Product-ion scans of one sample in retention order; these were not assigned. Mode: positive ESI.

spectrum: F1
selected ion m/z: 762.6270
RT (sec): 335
m/z (Th)  I(rel)
762.6266  1000
500.3902  306
651.4602  199
498.3765  141
575.5029  135
236.1345  108
749.4385  94
501.3957  93
465.2924  90
667.4547  78
321.2305  65
576.5071  61
184.0548  59
499.3781  56
467.3088  54
480.3652  51
545.3801  49
482.3805  41
502.4032  40
652.4661  36
672.5286  32
277.2020  31
466.2961  29
669.4705  28
633.4501  28
668.4592  28
467.2722  27
760.6021  21

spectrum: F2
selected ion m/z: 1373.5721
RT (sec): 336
m/z (Th)  I(rel)
1373.5712  1000
155.0485  83
749.4367  34
711.2798  31
625.2468  30
969.4055  28
857.3497  27
797.3219  27
750.4366  25
301.1158  25
599.2309  22
883.3578  21
943.3898  21
1055.4453  19
453.1656  17
241.0900  17
327.1345  17
685.2695  16
156.0527  16
884.3628  16
1029.4249  16
771.3082  15
767.4576  13
1370.6499  13
539.2095  12
367.1229  12
789.4418  12
706.4917  11

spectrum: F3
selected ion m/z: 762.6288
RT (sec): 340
m/z (Th)  I(rel)
762.6276  1000
500.3923  297
498.3777  167
651.4597  138
667.4564  120
575.5022  107
236.1343  105
501.3957  102
449.2972  91
184.0538  76
499.3791  64
467.3072  60
576.5038  55
749.4394  50
480.3655  47
482.3802  46
545.3834  46
502.4042  36
649.4455  35
633.4498  32
668.4592  32
450.3008  29
277.2029  25
468.3149  24
652.4625  20
453.2901  20
505.3495  20
760.6060  19

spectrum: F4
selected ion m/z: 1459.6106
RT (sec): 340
m/z (Th)  I(rel)
1459.6096  1000
155.0500  88
556.1724  64
184.0560  49
575.5134  49
578.1567  47
1115.4633  34
883.3885  34
156.0531  33
797.3203  28
943.3729  28
301.1156  28
241.0926  28
215.0711  27
367.1312  27
1055.4324  27
557.1638  25
783.3838  24
767.4595  24
1134.3403  24
749.4427  24
599.2322  23
685.4121  22
765.4185  22
771.2975  21
613.4711  21
453.3193  21
667.4555  20

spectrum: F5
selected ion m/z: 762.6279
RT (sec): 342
m/z (Th)  I(rel)
762.6290  1000
500.3921  250
667.4552  190
498.3764  157
236.1334  107
575.5012  92
501.3922  89
649.4421  64
651.4590  63
184.0533  57
482.3813  48
499.3786  48
277.2026  42
576.5043  42
668.4631  38
545.3822  36
480.3655  34
747.4223  32
502.4062  30
505.3496  30
749.4412  29
467.3081  25
144.0800  23
546.3819  22
149.1113  20
151.0882  20
669.4732  19
760.6230  18

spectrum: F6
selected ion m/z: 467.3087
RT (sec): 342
m/z (Th)  I(rel)
467.3066  1000
391.2936  356
465.2904  331
188.0741  109
392.2998  108
277.1826  92
235.1347  80
237.1516  72
133.0767  71
185.1128  70
449.2861  69
185.0807  69
135.0931  68
373.2784  64
159.0939  64
251.1303  63
183.0990  61
409.3020  61
233.1124  58
348.2662  58
464.2819  56
145.0815  54
410.3106  54
127.0077  51
347.2632  51
121.0744  50
171.0952  49
95.0592  48

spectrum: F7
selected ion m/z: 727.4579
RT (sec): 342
m/z (Th)  I(rel)
489.3538  1000
627.4634  506
261.2074  357
529.3855  341
490.3571  303
377.2578  281
724.6019  259
629.4750  221
293.2007  213
229.1273  211
317.2368  209
277.2006  192
628.4641  165
243.1979  163
611.4630  149
109.0744  143
351.2440  142
184.0546  135
527.3687  133
121.0766  131
278.2056  124
335.2487  124
630.4794  120
530.3883  118
609.4453  116
149.1112  115
723.5958  110
531.3948  102

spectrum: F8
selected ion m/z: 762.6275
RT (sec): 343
m/z (Th)  I(rel)
762.6266  1000
500.3914  289
498.3759  158
575.5034  121
236.1344  109
501.3955  89
667.4572  78
184.0535  75
649.4447  51
480.3658  44
499.3788  42
576.5068  39
482.3795  36
545.3806  30
502.4045  30
672.5275  29
759.5958  24
651.4647  22
668.4512  19
760.6065  19
317.1990  19
483.3839  19
144.0797  17
277.2025  16
505.3515  15
747.4242  15
237.1376  14
465.2935  14

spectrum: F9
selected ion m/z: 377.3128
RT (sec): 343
m/z (Th)  I(rel)
375.2951  1000
157.0791  827
249.1492  700
250.1564  657
235.1323  454
377.3095  416
251.1643  406
209.1150  405
159.0951  348
223.1314  295
236.1388  266
195.0975  218
211.1313  195
222.1236  190
221.1161  174
237.1476  145
252.1682  129
234.1250  126
197.1135  121
208.1077  109
171.0967  106
253.1771  105
158.0853  101
142.0551  101
207.0976  100
155.0641  100
196.1045  94
83.0545  94

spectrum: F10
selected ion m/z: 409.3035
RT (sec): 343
m/z (Th)  I(rel)
375.2951  1000
249.1497  792
157.0792  522
209.1148  458
250.1577  430
251.1647  396
391.2897  388
223.1305  383
267.1599  375
185.1128  365
235.1309  334
195.0979  291
409.3034  269
269.1781  266
183.0957  266
197.1129  261
199.1291  257
83.0564  241
171.0968  238
173.0750  236
376.3008  236
211.1304  235
133.0765  229
227.1275  212
175.0911  204
393.3098  204
234.1239  204
147.0931  199

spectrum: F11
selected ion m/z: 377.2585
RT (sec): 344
m/z (Th)  I(rel)
377.2577  1000
250.1559  637
375.2964  588
249.1494  469
235.1351  406
251.1632  361
223.1316  346
157.0791  328
236.1379  238
209.1166  219
195.0970  198
211.1300  167
221.1172  144
337.1951  140
210.1203  138
208.1097  134
234.1235  123
69.0386  115
197.1117  102
193.0831  96
338.2007  90
196.1042  90
171.0955  88
222.1228  82
155.0651  82
207.0993  77
95.0574  76
237.1473  75

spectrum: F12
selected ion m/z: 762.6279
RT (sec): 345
m/z (Th)  I(rel)
762.6277  1000
500.3917  310
498.3748  162
667.4564  135
575.5045  126
236.1337  113
501.3962  95
184.0533  64
576.5060  51
672.5278  49
649.4461  49
480.3641  48
545.3797  46
499.3797  44
337.2676  40
668.4606  40
502.4018  35
277.2039  33
482.3807  32
759.5884  31
409.2503  30
613.4855  29
351.2439  27
747.4218  26
491.3701  23
650.4438  23
335.1548  23
374.2492  20

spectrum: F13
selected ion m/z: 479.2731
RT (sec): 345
m/z (Th)  I(rel)
479.2741  1000
371.2097  667
325.2038  248
372.2153  212
364.1660  178
353.1991  175
297.0279  171
251.0306  148
307.0955  144
105.0429  135
252.0347  119
123.0297  96
133.0771  83
373.2238  77
477.2542  68
229.0683  67
309.1041  66
308.1019  66
365.1673  61
355.2173  59
124.0167  59
477.3406  57
477.2955  50
476.3330  49
298.0341  48
363.1623  46
337.1956  46
236.1423  44

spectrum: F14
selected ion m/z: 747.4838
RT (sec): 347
m/z (Th)  I(rel)
491.3700  1000
531.4019  833
613.4804  513
492.3729  322
532.4056  314
277.2030  267
614.4863  235
631.4929  228
337.2633  151
109.0743  119
184.0542  106
149.1102  100
632.4981  90
278.2079  87
263.2231  86
351.2444  84
155.0842  79
195.1200  64
269.1599  64
493.3768  64
147.0947  64
154.9896  58
533.4070  55
121.0764  53
161.1101  51
151.0888  50
133.0779  50
135.0931  47

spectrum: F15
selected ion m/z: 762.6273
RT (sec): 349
m/z (Th)  I(rel)
762.6270  1000
500.3917  304
498.3752  180
501.3941  101
236.1350  79
575.5022  79
184.0533  50
480.3662  41
576.5047  40
499.3795  37
502.4017  34
491.3692  31
482.3783  31
667.4533  29
649.4440  24
277.2041  23
144.0795  22
545.3793  22
760.6027  19
613.4869  17
669.4625  16
672.5230  14
162.0900  14
481.3680  13
121.0766  12
531.3991  11
229.1274  11
651.4557  11

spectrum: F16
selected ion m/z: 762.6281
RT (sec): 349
m/z (Th)  I(rel)
762.6278  1000
500.3913  331
498.3766  159
236.1340  129
501.3943  113
575.5035  96
184.0545  51
499.3792  51
576.5031  46
480.3647  43
482.3804  40
502.4030  36
667.4536  28
759.5919  23
760.6110  20
481.3709  17
672.5261  17
649.4442  16
483.3836  16
491.3686  16
237.1376  15
144.0807  15
423.2661  15
747.4229  14
489.3528  13
545.3851  13
337.2655  13
263.2246  12

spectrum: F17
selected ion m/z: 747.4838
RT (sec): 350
m/z (Th)  I(rel)
491.3688  1000
492.3728  360
613.4808  316
184.0541  285
277.2035  225
531.4020  198
614.4843  168
744.5755  134
337.2636  117
263.2235  114
631.4928  111
745.5779  95
109.0750  94
154.9874  93
532.4059  85
229.1270  81
493.3749  79
155.0853  71
351.2442  70
506.3522  61
81.0396  59
278.2088  54
632.4955  54
133.0780  52
449.2964  50
611.4675  50
629.4807  47
149.1087  46

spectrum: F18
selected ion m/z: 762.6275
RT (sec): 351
m/z (Th)  I(rel)
762.6266  1000
500.3916  331
498.3768  175
236.1338  125
575.5019  110
501.3950  91
184.0538  57
482.3793  55
499.3790  51
480.3662  51
576.5080  42
502.4033  33
672.5286  30
759.5938  25
760.6047  21
667.4554  20
144.0780  20
483.3831  17
162.0918  14
577.5069  12
237.1372  11
481.3687  11
545.3820  11
491.3704  10
649.4384  10
313.2650  10
669.4709  10
673.5295  10

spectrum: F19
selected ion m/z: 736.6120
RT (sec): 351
m/z (Th)  I(rel)
736.6110  1000
474.3740  354
498.3754  138
475.3785  120
236.1342  107
456.3640  56
480.3682  51
499.3758  46
733.4885  27
144.0788  21
476.3814  20
734.4921  19
457.3664  16
599.4989  16
481.3675  16
184.0551  16
162.0914  13
237.1356  11
500.3862  9
651.4417  9
145.0807  7
652.4474  7
109.0740  7
643.4670  7
717.5006  7
351.2421  7
600.5024  6
121.0758  6

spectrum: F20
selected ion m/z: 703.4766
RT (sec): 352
m/z (Th)  I(rel)
703.4766  1000
335.2110  86
391.2389  85
701.4609  68
700.4553  29
336.2101  28
184.0553  24
563.3525  18
331.1736  13
563.5059  13
392.2426  13
603.3876  12
229.1263  12
325.2257  11
277.2012  11
109.0739  11
577.3675  10
343.2335  10
479.2522  10
609.4525  9
267.1945  9
301.2058  9
687.4522  9
564.3628  8
169.0995  8
149.1085  8
337.2674  8
317.1985  8

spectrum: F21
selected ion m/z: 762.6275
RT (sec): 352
m/z (Th)  I(rel)
762.6275  1000
500.3909  328
498.3761  175
236.1337  128
575.5017  112
501.3948  108
184.0539  52
482.3802  51
499.3799  50
576.5059  49
480.3635  48
502.4034  36
672.5281  28
759.5942  25
144.0793  24
760.6083  19
481.3654  15
483.3829  14
577.5089  11
667.4563  11
109.0752  9
123.0920  9
237.1362  9
162.0930  8
185.0565  8
350.2610  8
263.2250  7
673.5285  7

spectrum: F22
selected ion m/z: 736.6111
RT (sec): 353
m/z (Th)  I(rel)
736.6108  1000
474.3761  351
236.1335  134
475.3769  108
498.3763  108
456.3641  46
499.3826  37
480.3618  35
733.4907  30
184.0541  25
734.4864  22
476.3834  21
144.0786  19
162.0910  16
599.5055  15
457.3686  14
500.3847  14
237.1390  13
481.3697  11
643.4535  9
575.5032  7
734.6021  7
263.2229  6
293.1965  5

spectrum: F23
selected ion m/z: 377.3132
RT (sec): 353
m/z (Th)  I(rel)
157.0795  1000
377.3121  543
159.0950  517
158.0835  111
149.1103  101
171.0959  91
107.0589  76
160.0989  66
252.1719  63
142.0544  62
237.1486  56
251.1654  54
253.1807  53
197.1131  52
211.1311  46
93.0412  45
69.0376  42
155.0639  39
95.0579  38
183.0975  33
121.0750  33
81.0395  31
135.0919  27
173.1133  27
163.1270  25
209.1140  25
123.0915  24
199.1287  22

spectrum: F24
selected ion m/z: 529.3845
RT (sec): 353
m/z (Th)  I(rel)
443.3080  1000
529.3842  360
444.3122  322
345.2308  203
248.1605  75
121.0373  66
346.2344  59
445.3153  51
219.1183  34
150.0791  31
317.1996  24
247.1519  21
249.1629  16
108.0288  15
347.2432  13
305.1961  13
122.0410  11

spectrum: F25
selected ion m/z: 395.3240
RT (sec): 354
m/z (Th)  I(rel)
157.0789  1000
211.1305  916
251.1652  876
249.1500  562
223.1319  484
159.0960  461
69.0379  456
250.1550  433
375.2965  427
197.1133  412
199.1309  412
209.1150  405
183.0979  400
195.0979  377
83.0560  374
213.1465  368
225.1481  361
253.1807  339
143.0634  326
185.1125  284
109.0744  281
169.0806  279
171.0958  278
155.0635  271
235.1331  269
377.3117  243
252.1684  236
237.1470  226

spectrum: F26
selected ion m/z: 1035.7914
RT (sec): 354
m/z (Th)  I(rel)
529.3840  1000
530.3873  324
443.3081  191
531.3903  63
444.3122  54

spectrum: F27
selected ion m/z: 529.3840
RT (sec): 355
m/z (Th)  I(rel)
443.3080  1000
444.3112  321
529.3839  302
345.2306  203
248.1600  89
121.0374  64
445.3129  54
346.2361  52
219.1187  32
317.1979  31
150.0785  22
247.1521  18
108.0275  17
206.1106  16
249.1633  13
347.2382  12
191.0854  12
305.1995  10
318.2009  10

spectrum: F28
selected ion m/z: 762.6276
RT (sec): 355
m/z (Th)  I(rel)
762.6274  1000
500.3909  288
498.3772  151
501.3944  97
236.1340  91
575.5027  89
499.3777  55
184.0542  51
482.3806  50
576.5027  46
480.3672  42
502.4033  33
672.5283  31
759.5928  29
760.6058  24
671.5168  12
483.3885  12
481.3653  11
144.0792  11
673.5369  11
237.1356  9
337.2636  9
162.0901  8
313.2657  8
95.0582  7
685.5627  7
239.2221  7
185.0560  7

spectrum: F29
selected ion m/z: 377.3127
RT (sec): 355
m/z (Th)  I(rel)
375.2957  1000
157.0786  784
250.1566  760
235.1312  514
251.1655  493
377.3112  490
249.1486  485
209.1146  363
159.0948  299
236.1398  250
195.0990  243
223.1320  223
158.0836  189
183.0953  182
208.1087  182
211.1314  166
197.1152  146
143.0625  141
142.0534  124
222.1237  117
234.1216  112
149.1153  111
248.1385  104
221.1118  103
207.0996  99
123.0909  98
193.0820  92
289.1837  92

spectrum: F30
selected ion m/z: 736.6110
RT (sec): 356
m/z (Th)  I(rel)
736.6118  1000
474.3747  346
498.3768  137
475.3776  108
236.1341  105
456.3631  47
499.3795  47
733.4864  40
480.3654  39
734.4957  20
184.0537  17
500.3843  16
476.3858  16
237.1417  14
457.3678  14
599.4970  12
481.3690  10
144.0781  8
200.1073  8
734.6000  8
162.0888  7
481.2897  7
717.4959  7
501.3873  6
600.4971  6
575.4993  5
511.3004  5

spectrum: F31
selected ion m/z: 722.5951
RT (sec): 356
m/z (Th)  I(rel)
722.5946  1000
719.5082  625
460.3590  455
130.0621  310
720.5119  287
484.3594  280
222.1172  157
461.3633  130
84.0512  95
676.5886  77
485.3622  69
102.0275  65
423.2673  55
414.3502  39
367.2378  36
438.3524  34
677.5939  33
184.0556  32
186.0905  31
575.5085  30
223.1211  28
621.4891  28
481.2889  27
600.5082  23
576.5075  22
337.2608  19
442.3449  19
293.2010  18

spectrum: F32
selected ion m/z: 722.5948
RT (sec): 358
m/z (Th)  I(rel)
722.5956  1000
460.3579  474
719.5095  310
130.0618  271
484.3595  266
222.1179  172
720.5107  140
461.3618  137
84.0514  117
485.3642  94
676.5882  77
414.3500  61
102.0272  43
186.0946  39
677.5938  35
313.2616  35
229.1275  34
575.5062  32
621.4869  29
277.2043  26
131.0644  26
462.3645  25
176.1076  22
467.3676  22
599.5004  21
415.3539  20
337.2653  19
600.5085  18

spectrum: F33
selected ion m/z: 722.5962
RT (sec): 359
m/z (Th)  I(rel)
722.5943  1000
460.3588  500
130.0625  299
484.3587  232
222.1180  151
461.3617  123
84.0514  108
719.5109  91
676.5886  70
485.3618  57
507.4015  53
720.5097  51
414.3525  45
102.0272  45
313.2628  41
677.5890  38
621.4898  38
589.4824  36
186.0930  27
462.3632  27
277.2008  26
438.3511  25
229.1265  22
184.0542  21
223.1210  20
120.9405  20
599.5060  19
467.3661  19

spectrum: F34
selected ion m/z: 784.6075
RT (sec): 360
m/z (Th)  I(rel)
184.0538  1000
697.5399  387
784.6069  336
698.5436  188
782.5718  69
699.5505  65
710.5735  61
497.2826  59
185.0567  58
333.2306  43
498.2897  40
750.5931  26
207.9806  25
628.4796  19
711.5705  19
700.5540  17
415.2742  16
474.3748  16
599.5011  15
417.2935  15
712.5806  13
725.5312  13
124.9746  12
186.0586  12
751.5939  12
86.0677  12
499.2934  12
768.6037  11

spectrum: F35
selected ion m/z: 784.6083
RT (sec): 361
m/z (Th)  I(rel)
697.5392  1000
184.0538  890
784.6086  675
698.5428  467
699.5488  172
710.5710  151
711.5768  67
185.0572  49
782.5742  47
700.5558  44
415.2761  40
417.2914  34
497.2837  29
712.5820  23
725.5364  23
681.5449  21
498.2880  18
393.2939  17
446.3566  17
333.2324  17
345.2672  17
124.9761  16
599.5036  16
419.3057  16
695.5230  15
207.9814  14
395.3091  14
113.0335  13

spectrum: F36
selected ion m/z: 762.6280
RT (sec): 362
m/z (Th)  I(rel)
762.6276  1000
500.3912  367
498.3765  193
672.5276  167
236.1343  138
501.3956  111
759.5962  86
575.5017  65
673.5311  61
480.3653  55
499.3780  54
482.3797  53
184.0545  46
760.6033  44
671.5245  38
502.4031  33
685.5596  28
576.5066  25
144.0794  22
237.1375  17
481.3688  16
483.3849  15
674.5367  13
162.0907  12
686.5649  10
684.5560  8
185.0584  8
503.4097  8

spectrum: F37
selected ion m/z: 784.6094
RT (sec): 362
m/z (Th)  I(rel)
184.0540  1000
697.5396  501
784.6084  312
698.5443  252
699.5488  80
710.5704  78
185.0579  56
782.5736  55
711.5760  39
415.2781  25
207.9817  24
599.5027  21
700.5585  18
124.9752  17
417.2925  17
497.2868  15
712.5817  15
725.5354  14
681.5425  13
86.0679  13
446.3534  12
186.0588  11
526.4069  11
495.2711  11

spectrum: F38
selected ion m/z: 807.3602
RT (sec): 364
m/z (Th)  I(rel)
359.1383  1000
247.0795  929
471.1946  466
807.3601  428
135.0179  350
583.2514  216
360.1402  188
248.0832  135
695.3055  119
472.1989  109
584.2533  70
696.3077  60
184.0545  47
361.1449  30
473.2016  22
379.2745  21
249.0843  20
451.3120  17
585.2565  15
153.0311  14
203.0878  14
136.0208  13
277.2029  12
621.4796  12
146.9601  12
315.1468  12
113.0336  11
449.3002  11

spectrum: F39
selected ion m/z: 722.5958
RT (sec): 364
m/z (Th)  I(rel)
722.5951  1000
460.3593  533
130.0623  303
484.3599  280
222.1174  174
461.3615  144
467.3692  120
84.0508  93
485.3648  78
676.5895  65
102.0278  57
414.3517  46
677.5916  46
719.4982  42
719.4651  37
599.5057  30
621.4938  28
589.4814  28
720.5053  27
468.3731  27
507.4012  27
109.0742  26
337.2600  26
186.0932  25
462.3618  25
575.5009  24
277.2035  24
622.4905  23

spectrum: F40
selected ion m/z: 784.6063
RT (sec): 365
m/z (Th)  I(rel)
184.0540  1000
697.5400  281
784.6079  216
698.5419  127
782.5731  65
699.5481  56
333.2306  55
185.0566  54
497.2837  47
710.5693  46
498.2902  39
207.9803  28
599.5029  26
711.5740  22
700.5548  14
685.4960  13
86.0664  12
124.9767  12
417.2870  11

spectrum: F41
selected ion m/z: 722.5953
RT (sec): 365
m/z (Th)  I(rel)
722.5945  1000
460.3588  526
130.0621  339
484.3589  283
222.1169  225
461.3612  160
84.0509  105
485.3652  94
676.5882  76
467.3660  68
102.0273  61
414.3516  50
677.5934  42
719.5020  41
621.4846  32
131.0651  30
176.1087  28
720.4763  28
599.5048  27
438.3513  26
184.0530  25
442.3513  24
277.2010  23
466.3465  23
223.1223  23
627.4619  22
186.0921  22
468.3690  20

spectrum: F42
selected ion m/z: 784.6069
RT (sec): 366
m/z (Th)  I(rel)
184.0539  1000
697.5401  251
784.6076  206
698.5413  122
185.0565  78
782.5705  71
685.5011  50
699.5494  43
710.5751  37
497.2827  34
207.9812  28
599.5040  20
711.5765  19
498.2916  19
333.2296  19
686.5099  17
782.4981  14
600.5068  13
124.9745  12
700.5541  12
498.3769  11
415.2766  11
417.2938  10
712.5792  10

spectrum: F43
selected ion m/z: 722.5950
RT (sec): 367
m/z (Th)  I(rel)
722.5956  1000
460.3597  439
130.0618  297
484.3590  254
222.1174  181
461.3630  142
84.0512  124
485.3631  89
676.5899  78
627.4618  55
414.3521  46
102.0276  44
621.4814  40
575.5037  34
277.2023  34
719.5063  33
719.4623  31
677.5936  30
438.3541  29
186.0925  27
176.1092  26
223.1238  26
720.4969  25
599.5037  25
720.4749  25
622.4914  24
467.3649  22
442.3496  22

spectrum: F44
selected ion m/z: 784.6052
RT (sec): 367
m/z (Th)  I(rel)
184.0540  1000
697.5405  277
784.6077  240
685.5022  185
698.5423  131
686.5049  82
782.5711  64
185.0567  60
699.5445  47
710.5698  42
207.9806  32
497.2846  31
599.5034  27
711.5730  22
124.9762  16
498.2855  15
567.3986  15
513.3521  14
687.5102  13
333.2326  12
700.5534  11
186.0590  10
766.5859  10

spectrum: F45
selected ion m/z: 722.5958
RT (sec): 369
m/z (Th)  I(rel)
722.5951  1000
460.3590  469
130.0617  299
484.3598  263
222.1168  231
461.3631  142
84.0508  115
485.3629  86
676.5887  73
102.0269  71
414.3522  63
719.5046  51
621.4830  38
438.3533  32
186.0930  32
677.5915  32
720.4773  25
176.1088  24
442.3470  24
575.4992  23
223.1197  23
277.2036  23
622.4853  22
627.4635  22
720.5122  22
462.3656  21
466.3471  20
131.0655  20

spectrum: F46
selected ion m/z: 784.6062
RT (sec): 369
m/z (Th)  I(rel)
184.0538  1000
685.5025  385
697.5386  320
784.6086  254
698.5422  151
686.5049  150
782.5725  64
185.0570  62
710.5681  49
699.5463  42
687.5059  40
667.4881  30
513.3518  29
207.9807  28
599.5016  25
635.4650  24
124.9768  21
711.5754  20
653.4791  17
636.4692  16
497.2812  15
668.5009  15
611.3303  15
665.3790  15
526.4049  14
567.4014  14
600.5041  14
700.5569  13

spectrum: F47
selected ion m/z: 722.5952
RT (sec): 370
m/z (Th)  I(rel)
722.5955  1000
460.3594  500
130.0621  340
484.3592  277
222.1169  216
461.3621  152
84.0512  120
485.3615  98
719.5104  74
102.0273  73
676.5897  67
414.3511  63
720.5071  49
575.5024  42
677.5897  36
438.3537  36
176.1087  34
621.4844  34
186.0920  33
462.3644  27
627.4601  27
131.0649  26
442.3435  25
599.5024  22
223.1204  22
486.3686  21
622.4894  21
576.5051  20

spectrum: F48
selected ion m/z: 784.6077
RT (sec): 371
m/z (Th)  I(rel)
184.0540  1000
697.5391  284
685.5031  274
784.6073  222
698.5423  142
686.5052  116
185.0573  70
782.5733  66
710.5744  45
699.5484  42
635.4641  36
687.5116  31
207.9815  29
567.3987  28
599.5034  28
513.3542  27
611.3298  23
711.5779  22
124.9744  18
497.2842  18
665.3795  17
526.4054  17
653.4727  17
636.4708  16
667.4937  16
700.5522  15
733.4467  15
668.4985  14

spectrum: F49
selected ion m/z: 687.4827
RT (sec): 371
m/z (Th)  I(rel)
687.4810  1000
685.4668  216
335.2103  69
391.2376  45
317.1982  26
336.2122  25
184.0529  21
363.2067  18
684.4612  15
573.3765  13
561.3856  11
685.3747  11
137.1096  10
373.2278  10
392.2516  10
109.0737  9
313.2605  9
267.1969  9
669.4789  8
123.0176  8
515.3254  8
145.0758  8
375.2438  8
319.2139  7
376.2379  7
187.1241  6
589.4838  6
588.3942  6

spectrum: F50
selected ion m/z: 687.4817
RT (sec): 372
m/z (Th)  I(rel)
687.4815  1000
685.4666  316
335.2090  90
391.2385  56
317.1963  25
336.2168  21
375.2473  19
547.3599  19
319.2139  18
392.2424  17
184.0529  17
575.5035  16
313.2630  14
373.2218  13
684.4952  13
335.2468  12
573.4801  12
684.4454  11
573.3816  11
269.2101  11
95.0579  10
587.4053  10
351.2511  9
363.2096  9
85.0726  9
684.3574  9
173.1140  8
107.0592  8

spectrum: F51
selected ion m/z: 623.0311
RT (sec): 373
m/z (Th)  I(rel)
623.0316  1000
540.0048  822
477.9857  340
558.0143  303
393.9626  178
475.9889  175
455.9832  154
415.9668  121
413.9709  118
331.9429  71
541.0045  68
351.9551  56
457.9832  50
478.9869  41
291.9281  41
353.9457  37

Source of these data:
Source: Cortinarius croceus
MS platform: impact HD
Run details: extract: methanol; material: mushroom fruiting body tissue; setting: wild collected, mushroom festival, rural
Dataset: Mount Pisgah Mushrooms 2019 Samples
